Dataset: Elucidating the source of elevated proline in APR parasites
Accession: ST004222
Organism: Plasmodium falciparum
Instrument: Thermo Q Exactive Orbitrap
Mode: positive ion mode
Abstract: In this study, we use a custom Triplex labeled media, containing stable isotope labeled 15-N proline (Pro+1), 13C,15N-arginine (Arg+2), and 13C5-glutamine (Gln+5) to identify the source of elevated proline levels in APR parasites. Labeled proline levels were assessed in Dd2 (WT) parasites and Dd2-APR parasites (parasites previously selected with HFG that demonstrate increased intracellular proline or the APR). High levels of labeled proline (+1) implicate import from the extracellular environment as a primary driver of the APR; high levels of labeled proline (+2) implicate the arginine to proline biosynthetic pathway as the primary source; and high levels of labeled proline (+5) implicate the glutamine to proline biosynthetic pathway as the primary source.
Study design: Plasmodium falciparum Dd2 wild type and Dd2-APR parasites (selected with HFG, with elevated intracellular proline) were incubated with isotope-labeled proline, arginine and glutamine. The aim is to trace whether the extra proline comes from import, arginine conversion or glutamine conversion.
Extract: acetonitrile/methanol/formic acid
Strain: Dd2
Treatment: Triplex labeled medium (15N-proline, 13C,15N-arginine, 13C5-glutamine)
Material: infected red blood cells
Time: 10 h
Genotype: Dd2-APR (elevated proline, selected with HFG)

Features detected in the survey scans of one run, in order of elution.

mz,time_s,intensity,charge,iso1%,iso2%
425.411,114,3.3e5,-,-,-
384.335,114,3.2e5,-,-,-
480.177,114,3.1e5,-,-,-
225.095,114,3.1e5,-,-,-
111.081,114,3.1e5,-,-,-
465.181,114,2.9e5,-,-,-
349.238,114,2.9e5,-,-,-
502.375,114,2.9e5,-,-,-
540.448,114,2.8e5,-,-,-
480.427,114,2.8e5,-,-,-
496.210,114,2.8e5,-,-,-
359.160,114,2.7e5,-,-,-
528.236,114,2.6e5,-,-,-
141.091,114,2.6e5,-,-,-
257.190,114,2.5e5,-,-,-
317.150,114,2.5e5,-,-,-
524.453,114,2.3e5,-,-,-
480.215,114,2.3e5,-,-,-
312.290,114,2.3e5,-,-,-
82.079,114,2.3e5,-,-,-
494.229,114,2.3e5,-,-,-
405.166,114,2.2e5,-,-,-
98.060,114,2.2e5,-,-,-
556.230,114,2.2e5,-,-,-
242.103,114,2.1e5,-,-,-
415.322,114,2.1e5,-,-,-
267.159,114,2.0e5,-,-,-
349.140,114,2.0e5,-,-,-
169.123,114,1.9e5,-,-,-
437.374,114,1.9e5,-,-,-
397.311,114,1.9e5,-,-,-
333.145,114,1.4e6,1,20,-
350.306,114,1.2e6,1,28,-
468.390,114,5.5e5,-,-,-
197.154,114,5.5e5,-,-,-
272.259,114,5.3e5,-,-,-
399.326,114,5.3e5,-,-,-
286.275,114,5.2e5,-,-,-
179.143,114,5.1e5,-,-,-
655.317,114,4.7e5,-,-,-
200.201,114,4.0e5,-,-,-
526.432,114,3.9e5,-,-,-
151.112,114,3.5e5,-,-,-
393.166,114,3.0e5,-,-,-
512.417,114,3.0e5,-,-,-
319.227,114,3.0e5,-,-,-
377.135,114,2.9e5,-,-,-
149.133,114,2.9e5,-,-,-
139.076,114,2.9e5,-,-,-
169.086,114,2.7e5,-,-,-
299.259,114,2.7e5,-,-,-
700.574,114,2.7e5,-,-,-
208.170,114,2.5e5,-,-,-
453.370,114,2.4e5,-,-,-
285.243,114,2.2e5,-,-,-
381.316,114,2.2e5,-,-,-
173.133,114,2.2e5,-,-,-
165.164,114,2.1e5,-,-,-
426.322,114,1.9e5,-,-,-
203.180,114,1.8e5,-,-,-
391.151,114,8.0e5,1,25,-
133.101,114,5.0e5,-,-,-
417.337,114,4.9e5,-,-,-
558.246,114,4.0e5,-,-,-
308.295,114,3.9e5,-,-,-
153.091,114,3.4e5,-,-,-
194.082,114,3.3e5,-,-,-
180.175,114,3.0e5,-,-,-
195.138,114,2.8e5,-,-,-
151.148,114,2.7e5,-,-,-
219.175,114,2.6e5,-,-,-
129.091,114,2.6e5,-,-,-
258.207,114,2.6e5,-,-,-
280.264,114,2.4e5,-,-,-
370.332,114,2.3e5,-,-,-
179.107,114,2.3e5,-,-,-
225.149,114,2.2e5,-,-,-
245.175,114,2.1e5,-,-,-
183.138,114,2.0e5,-,-,-
177.128,114,2.0e5,-,-,-
296.259,114,1.9e5,-,-,-
333.207,114,1.8e5,-,-,-
242.212,114,1.3e6,-,-,-
651.536,114,1.1e6,1,41,-
152.071,114,1.1e6,-,-,-
383.332,114,9.5e5,-,-,-
212.165,114,9.3e5,-,-,-
728.171,114,7.8e5,1,43,37
240.087,114,5.1e5,-,-,-
317.114,114,4.7e5,-,-,-
368.340,114,4.3e5,-,-,-
346.275,114,4.3e5,-,-,-
198.149,114,4.1e5,-,-,-
229.180,114,4.1e5,-,-,-
163.148,114,4.0e5,-,-,-
135.117,114,3.9e5,-,-,-
200.165,114,3.5e5,-,-,-
256.097,114,3.5e5,-,-,-
208.061,114,3.4e5,-,-,-
147.117,114,3.4e5,-,-,-
